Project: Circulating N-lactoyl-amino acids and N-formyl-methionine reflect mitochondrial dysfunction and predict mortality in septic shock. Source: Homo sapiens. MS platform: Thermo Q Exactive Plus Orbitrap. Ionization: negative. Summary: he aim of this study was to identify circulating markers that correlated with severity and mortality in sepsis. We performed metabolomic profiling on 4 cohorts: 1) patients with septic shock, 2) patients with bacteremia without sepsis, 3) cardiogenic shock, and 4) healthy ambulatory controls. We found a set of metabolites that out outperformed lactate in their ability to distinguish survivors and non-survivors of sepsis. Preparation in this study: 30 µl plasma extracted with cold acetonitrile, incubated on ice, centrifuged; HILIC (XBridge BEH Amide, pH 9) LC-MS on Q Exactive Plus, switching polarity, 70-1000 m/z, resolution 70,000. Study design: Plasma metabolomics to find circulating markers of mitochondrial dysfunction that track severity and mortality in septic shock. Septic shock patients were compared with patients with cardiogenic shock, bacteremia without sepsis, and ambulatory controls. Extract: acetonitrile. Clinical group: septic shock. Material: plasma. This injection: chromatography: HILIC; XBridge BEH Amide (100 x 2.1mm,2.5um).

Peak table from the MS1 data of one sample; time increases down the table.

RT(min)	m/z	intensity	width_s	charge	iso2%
5.16	366.109	7.8e5	13	-	-
5.16	521.108	7.7e5	5	-	-
5.16	372.130	7.2e5	12	-	-
5.16	541.265	6.7e5	7	-	-
5.16	311.110	6.5e5	8	-	-
5.16	158.046	5.9e5	12	-	-
5.16	775.847	5.8e5	10	-	-
5.16	231.082	5.8e5	7	-	-
5.16	965.858	5.4e5	5	-	-
5.16	422.040	5.4e5	5	-	-
5.16	301.067	5.2e5	5	-	-
5.16	109.041	4.8e5	7	-	-
5.16	382.183	3.8e5	7	-	-
5.16	256.049	3.4e5	7	-	-
5.16	94.039	3.0e5	8	-	-
5.16	159.030	2.6e5	16	-	-
5.16	190.072	2.0e5	6	-	-
5.18	73.030	1.5e6	16	-	-
5.18	83.014	1.4e6	12	-	-
5.18	227.087	1.4e6	12	-	-
5.18	117.038	1.4e6	7	-	-
5.18	371.160	1.2e6	6	-	-
5.18	385.089	1.1e6	6	-	-
5.18	205.018	1.1e6	8	-	-
5.18	187.080	1.0e6	10	-	-
5.18	183.070	9.6e5	10	-	-
5.18	104.035	9.0e5	8	-	-
5.18	75.000	8.9e5	10	-	-
5.18	244.094	8.7e5	12	-	-
5.18	97.030	7.6e5	12	-	-
5.18	225.062	7.4e5	12	-	-
5.18	567.317	6.9e5	7	-	-
5.18	148.052	6.3e5	12	-	-
5.18	122.045	6.3e5	12	-	-
5.18	115.040	6.2e5	15	-	-
5.18	218.033	6.1e5	14	-	-
5.18	76.040	6.0e5	10	-	-
5.18	405.177	5.5e5	6	-	-
5.18	196.028	5.5e5	3	-	-
5.18	107.035	5.2e5	12	-	-
5.18	290.070	5.0e5	5	-	-
5.18	387.166	4.6e5	8	-	-
5.18	364.136	4.2e5	5	-	-
5.18	110.045	3.8e5	9	-	-
5.18	112.017	3.8e5	12	-	-
5.18	261.059	3.4e5	7	-	-
5.18	275.108	3.3e5	10	-	-
5.18	99.045	3.1e5	15	-	-
5.18	437.109	3.1e5	15	-	-
5.18	102.046	3.1e5	12	-	-
5.18	91.004	3.0e5	13	-	-
5.18	81.035	3.0e5	12	-	-
5.18	226.083	2.9e5	5	-	-
5.18	120.057	2.8e5	8	-	-
5.18	305.161	2.6e5	6	-	-
5.18	229.108	2.5e5	16	-	-
5.18	204.015	2.0e5	13	-	-
5.18	397.115	1.9e5	12	-	-
5.20	256.119	1.2e6	3	-	-
5.20	134.978	9.9e5	6	-	-
5.20	148.040	9.0e5	5	-	-
5.20	389.145	6.2e5	7	-	-
5.20	459.151	5.8e5	13	-	-
5.20	313.068	5.6e5	7	-	-
5.20	453.177	5.0e5	6	-	-
5.20	232.065	3.7e5	3	-	-
5.20	384.093	2.9e5	7	-	-
5.20	557.260	2.8e5	5	-	-
5.20	152.056	2.6e5	7	-	-
5.20	204.051	2.4e5	12	-	-
5.20	234.063	2.2e5	8	-	-
5.22	79.958	1.7e6	6	-	-
5.22	375.130	1.1e6	17	-	-
5.22	429.145	9.9e5	5	-	-
5.22	233.078	8.2e5	5	-	-
5.22	162.041	7.7e5	7	-	-
5.22	182.082	7.5e5	7	-	-
5.22	117.031	6.7e5	7	-	-
5.22	306.138	6.5e5	5	-	-
5.22	80.965	6.5e5	5	-	-
5.22	166.087	6.4e5	5	-	-
5.22	231.124	5.1e5	6	-	-
5.22	214.054	4.4e5	5	-	-
5.22	193.072	4.4e5	9	-	-
5.22	258.098	2.9e5	6	-	-
5.22	105.047	1.6e5	27	-	-
5.24	230.103	1.3e6	5	-	-
5.24	400.112	7.6e5	5	-	-
5.24	281.125	5.5e5	7	-	-
5.24	260.077	3.0e5	6	-	-
5.24	97.041	2.7e5	285	-	-
5.24	218.051	2.1e5	7	-	-
5.24	141.092	1.9e5	6	-	-
5.24	233.024	1.4e5	6	-	-
5.24	161.009	1.4e5	8	-	-
5.26	256.991	1.7e6	6	-	-
5.26	411.127	1.4e6	5	-	-
5.26	185.082	1.4e6	6	-	-
5.26	207.956	1.3e6	5	-	-
5.26	342.131	1.3e6	5	-	-
5.26	510.201	1.3e6	15	1	24
5.26	159.041	1.2e6	5	-	-
5.26	226.039	5.3e5	5	-	-
5.26	187.061	4.9e5	5	-	-
5.26	364.125	4.7e5	3	-	-
5.26	169.087	4.2e5	5	-	-
5.26	499.131	4.0e5	5	-	-
5.26	142.020	3.8e5	64	-	-
5.26	469.135	3.5e5	5	-	-
5.26	756.180	2.6e5	5	-	-
5.26	290.088	2.3e5	7	-	-
5.26	126.020	2.1e5	5	-	-
5.26	242.078	1.3e5	8	-	-
5.26	165.019	1.2e5	8	-	-
5.28	256.094	8.8e5	5	-	-
5.28	172.025	8.1e5	5	-	-
5.28	225.088	5.4e5	18	-	-
5.28	413.107	5.3e5	3	-	-
5.28	411.095	3.4e5	22	-	-
5.28	254.103	1.8e5	6	-	-
5.28	127.999	1.6e5	6	-	-
5.28	230.013	1.3e5	5	-	-
5.28	117.056	1.0e5	15	-	-
5.30	315.042	1.3e6	15	1	-
5.30	183.016	9.7e5	5	-	-
5.30	187.098	8.7e5	7	-	-
5.30	249.024	7.5e5	6	-	-
5.30	331.053	7.3e5	6	-	-
5.30	124.015	6.0e5	6	-	-
5.30	266.946	5.6e5	5	-	-
5.30	492.101	5.3e5	5	-	-
5.30	455.085	4.6e5	5	-	-
5.30	447.144	4.4e5	5	-	-
5.30	200.986	4.4e5	7	-	-
5.30	415.079	4.1e5	5	-	-
5.30	271.082	3.7e5	5	-	-
5.30	213.077	3.2e5	10	-	-
5.30	189.003	3.1e5	6	-	-
5.30	251.077	2.9e5	12	-	-
5.30	278.982	2.8e5	10	-	-
5.30	96.021	2.6e5	5	-	-
5.30	373.005	2.6e5	5	-	-
5.30	174.041	2.3e5	20	-	-
5.30	381.085	2.2e5	7	-	-
5.30	171.103	2.1e5	7	-	-
5.30	179.137	1.8e5	8	-	-
5.30	88.004	1.5e5	7	-	-
5.30	252.088	1.5e5	5	-	-
5.30	93.010	1.3e5	14	-	-
5.31	239.056	1.5e6	5	-	-
5.31	377.059	9.5e5	6	-	-
5.31	353.090	5.8e5	5	-	-
5.31	328.103	5.3e5	5	-	-
5.31	139.076	4.2e5	5	-	-
5.31	246.099	2.8e5	12	-	-
5.31	244.082	2.6e5	10	-	-
5.31	242.067	2.2e5	5	-	-
5.31	159.066	2.1e5	9	-	-
5.31	419.068	1.9e5	5	-	-
5.31	215.010	1.5e5	29	-	-
5.31	116.035	1.2e5	10	-	-
5.33	278.057	1.4e6	5	-	-
5.33	322.083	1.2e6	7	-	-
5.33	180.088	1.0e6	8	-	-
5.33	309.064	1.0e6	3	-	-
5.33	193.035	7.6e5	8	-	-
5.33	196.029	7.3e5	3	-	-
5.33	111.009	5.7e5	8	-	-
5.33	325.040	2.8e5	5	-	-
5.33	404.102	2.5e5	3	-	-
5.33	185.045	2.5e5	5	-	-
5.33	266.071	2.4e5	5	-	-
5.33	357.049	1.8e5	5	-	-
5.33	206.067	1.6e5	7	-	-
5.33	139.015	8.9e4	5	-	-
5.35	492.188	1.3e6	6	1	-
5.35	529.168	1.2e6	5	-	-
5.35	215.002	5.5e5	5	-	-
5.35	337.095	4.3e5	9	-	-
5.35	195.051	4.2e5	6	-	-
5.35	230.067	3.0e5	5	-	-
5.35	227.056	2.9e5	5	-	-
5.35	415.183	2.8e5	6	-	-
5.35	211.001	2.7e5	5	-	-
5.35	327.057	2.6e5	5	-	-
5.35	340.580	2.5e5	7	-	-
5.35	160.062	2.3e5	6	-	-
5.35	345.104	1.7e5	5	-	-
5.37	359.099	1.2e6	5	-	-
5.37	159.077	1.2e6	6	-	-
5.37	271.094	7.0e5	6	-	-
5.37	312.823	4.2e5	38	-	-
5.37	96.009	1.8e5	16	-	-
5.37	255.233	1.7e5	15	-	-
5.37	142.998	1.1e5	12	-	-
5.37	313.114	9.0e4	6	-	-
5.39	83.025	1.2e6	15	-	-
5.39	394.136	3.6e5	5	-	-
5.39	124.002	2.2e5	17	-	-
5.39	84.009	1.7e5	6	-	-
5.39	143.107	7.0e4	10	-	-
5.41	74.024	1.3e6	6	-	-
5.41	182.075	1.1e6	6	-	-
5.41	247.023	9.1e5	6	-	-
5.41	141.067	6.1e5	5	-	-
5.41	187.001	4.2e5	10	-	-
5.41	223.038	3.3e5	5	-	-
5.41	215.104	1.3e5	5	-	-
5.41	282.111	1.2e5	6	-	-
5.41	345.000	9.1e4	7	-	-
5.41	75.000	6.4e4	5	-	-
5.43	137.996	1.5e6	6	1	-
5.43	233.007	7.2e5	6	-	-
5.43	395.987	3.5e5	3	-	-
5.43	343.074	3.4e5	7	-	-
5.43	241.093	2.9e5	6	-	-
5.43	608.179	1.8e5	3	-	-
5.43	168.991	1.6e5	6	-	-
5.43	217.012	1.4e5	7	-	-
5.43	259.130	1.3e5	5	-	-
5.43	339.070	1.3e5	5	-	-
5.43	244.113	7.8e4	7	-	-
5.45	289.033	1.3e6	5	-	-
5.45	212.957	1.1e6	17	-	-
5.45	873.824	9.0e5	7	1	-
5.45	157.013	5.8e5	6	-	-
5.45	434.948	4.2e5	8	-	-
5.45	217.108	2.9e5	5	-	-
5.45	190.011	2.4e5	8	-	-
5.45	156.961	2.2e5	12	-	-
5.45	213.077	1.9e5	5	-	-
5.45	412.908	1.7e5	8	-	-
5.45	435.031	1.5e5	7	-	-
5.45	118.051	1.1e5	13	-	-
5.45	141.955	7.6e4	6	-	-
5.47	506.888	1.7e6	12	1	37
5.47	686.811	1.1e6	9	1	49
5.47	392.880	9.9e5	17	1	31
5.47	127.077	8.2e5	7	-	-
5.47	588.834	7.6e5	13	1	46
5.47	209.022	7.5e5	7	-	-
5.47	336.971	6.2e5	8	-	-
5.47	490.857	6.2e5	16	-	-
5.47	454.919	5.8e5	8	1	-
5.47	97.977	4.7e5	6	-	-
5.47	238.994	4.4e5	10	-	-
5.47	604.866	4.4e5	8	-	-
5.47	132.947	3.9e5	14	-	-
5.47	648.853	3.4e5	13	-	-
5.47	354.925	3.1e5	14	-	-
5.47	882.765	3.1e5	8	-	-
5.47	143.970	2.8e5	14	-	-
5.47	842.830	2.7e5	8	-	-
5.47	306.999	2.5e5	6	-	-
5.47	532.925	2.3e5	5	-	-
5.47	492.855	2.1e5	14	-	-
5.47	650.852	2.0e5	12	-	-
5.47	884.764	1.6e5	7	-	-
5.47	258.964	1.4e5	10	-	-
5.47	134.944	1.4e5	12	-	-
5.47	980.742	1.3e5	8	-	-
5.47	293.919	1.2e5	16	-	-
5.47	522.907	1.0e5	13	-	-
5.47	71.878	9.6e4	5	-	-
5.47	156.012	9.4e4	26	-	-
5.47	201.017	9.1e4	14	-	-
5.47	328.900	8.2e4	7	-	-
5.47	356.923	8.2e4	13	-	-
5.47	630.903	7.8e4	5	-	-
5.49	335.930	1.3e6	10	1	22
5.49	108.013	9.0e5	6	-	-
5.49	452.902	8.9e5	9	1	26
5.49	205.989	8.9e5	5	-	-
5.49	744.854	7.9e5	7	1	62
5.49	784.788	6.9e5	8	1	48
5.49	550.878	6.6e5	12	1	44
5.49	277.033	6.4e5	7	-	-
5.49	356.940	5.9e5	10	-	-
5.49	433.907	5.7e5	7	-	-
5.49	338.929	5.6e5	9	-	-
5.49	237.953	4.1e5	12	-	-
5.49	192.954	3.7e5	5	-	-
5.49	552.896	3.6e5	7	-	-
5.49	256.947	3.3e5	16	-	-
5.49	288.996	3.1e5	16	-	-
5.49	436.906	2.7e5	9	-	-
5.49	217.119	2.6e5	6	-	-
5.49	531.884	2.4e5	7	-	-
5.49	158.982	2.0e5	13	-	-
5.49	844.829	1.8e5	6	-	-
5.49	214.956	1.8e5	17	-	-
5.49	606.864	1.8e5	9	-	-
5.49	650.877	1.7e5	9	-	-
5.49	340.927	1.7e5	8	-	-
5.49	155.924	1.6e5	16	-	-
5.49	158.068	1.6e5	15	-	-
5.49	338.969	1.5e5	9	-	-
5.49	435.905	1.4e5	9	-	-
5.49	295.907	1.3e5	15	-	-
5.49	534.884	1.3e5	8	-	-
5.49	391.896	1.2e5	13	-	-
5.49	533.882	8.5e4	5	-	-
5.51	290.088	5.9e5	5	-	-
5.51	211.038	4.8e5	7	-	-
5.51	187.109	3.8e5	5	-	-
5.51	160.968	2.2e5	19	-	-
5.51	228.064	2.2e5	8	-	-
5.51	285.086	1.8e5	5	-	-
5.51	424.930	1.7e5	12	-	-
5.51	326.953	1.7e5	12	-	-
5.51	240.952	1.6e5	9	-	-
5.51	122.960	1.3e5	15	-	-
5.51	736.796	1.0e5	7	-	-
5.51	307.007	9.6e4	15	-	-
5.51	151.061	8.4e4	22	-	-
5.53	580.936	1.3e6	6	-	-
5.53	228.028	8.8e5	7	-	-
5.53	577.926	8.0e5	6	-	-
5.53	342.971	7.8e5	6	-	-
5.53	172.012	7.7e5	6	-	-
5.53	440.948	6.5e5	6	-	-
5.53	678.913	5.0e5	6	-	-
5.53	582.934	4.6e5	6	-	-
5.53	339.961	4.4e5	6	-	-
5.53	437.938	4.3e5	5	-	-
5.53	675.903	3.8e5	5	-	-
5.53	156.978	3.7e5	9	-	-
5.53	91.048	3.7e5	6	-	-
5.53	609.962	3.5e5	3	-	-
5.53	285.993	3.0e5	5	-	-
5.53	88.043	2.9e5	3	-	-
5.53	538.925	2.9e5	5	-	-
5.53	88.038	2.8e5	3	-	-
5.53	147.017	2.5e5	7	-	-
5.53	718.848	2.5e5	6	-	-
5.53	257.055	2.5e5	5	-	-
5.53	187.997	2.3e5	6	-	-
5.53	260.065	2.2e5	6	-	-
5.53	375.009	1.9e5	10	-	-
5.53	442.946	1.9e5	5	-	-
5.53	776.889	1.8e5	5	-	-
5.53	241.984	1.6e5	6	-	-
5.53	484.938	1.5e5	5	-	-
5.53	344.969	1.5e5	6	-	-
5.53	680.912	1.3e5	6	-	-
5.53	314.931	1.2e5	8	-	-
5.53	472.986	1.0e5	6	-	-
5.53	309.015	1.0e5	5	-	-
5.53	510.885	9.5e4	13	-	-
5.53	199.038	9.1e4	14	-	-
5.53	113.001	9.0e4	13	-	-
5.53	288.984	8.5e4	5	-	-
5.55	414.008	1.1e6	5	-	-
5.55	417.019	1.0e6	5	-	-
5.55	223.062	9.9e5	5	-	-
5.55	157.056	7.5e5	10	-	-
5.55	173.054	7.5e5	7	-	-
5.55	511.985	7.4e5	5	-	-
5.55	316.031	7.3e5	5	-	-
5.55	514.995	5.8e5	5	-	-
5.55	319.041	5.4e5	5	-	-
5.55	169.002	5.3e5	5	-	-
5.55	191.007	4.2e5	5	-	-
5.55	170.043	3.9e5	5	-	-
5.55	365.135	3.6e5	7	-	-
5.55	175.012	3.5e5	6	-	-
5.55	266.932	3.4e5	13	-	-
5.55	410.998	3.3e5	5	-	-
5.55	92.048	3.1e5	5	-	-
5.55	196.986	2.9e5	14	-	-
5.55	170.033	2.8e5	7	-	-
5.55	209.030	2.7e5	16	-	-
5.55	326.940	2.4e5	5	-	-
5.55	244.994	1.9e5	5	-	-
5.55	219.038	1.9e5	8	-	-
5.55	424.917	1.8e5	5	-	-
5.55	89.038	1.7e5	6	-	-
5.55	172.002	1.7e5	7	-	-
5.55	535.915	1.5e5	5	-	-
5.55	144.007	1.3e5	9	-	-
5.55	323.930	1.2e5	7	-	-
5.55	159.973	1.1e5	19	-	-
5.55	265.044	1.1e5	7	-	-
5.55	486.955	9.2e4	5	-	-
5.55	294.961	7.9e4	13	-	-
5.55	491.860	7.5e4	8	-	-
5.57	168.078	8.6e5	13	-	-
5.57	156.926	6.1e5	8	-	-
5.57	260.076	5.3e5	5	-	-
5.57	156.969	4.5e5	14	-	-
5.57	266.055	4.4e5	7	-	-
5.57	257.066	3.2e5	5	-	-
5.57	157.003	3.0e5	16	-	-
5.57	423.994	3.0e5	6	-	-
5.57	156.976	2.5e5	12	-	-
5.57	364.909	1.2e5	14	-	-
5.57	463.113	1.1e5	5	-	-
5.57	421.907	1.1e5	6	-	-
5.57	97.965	7.8e4	19	-	-
5.57	158.967	6.5e4	12	-	-
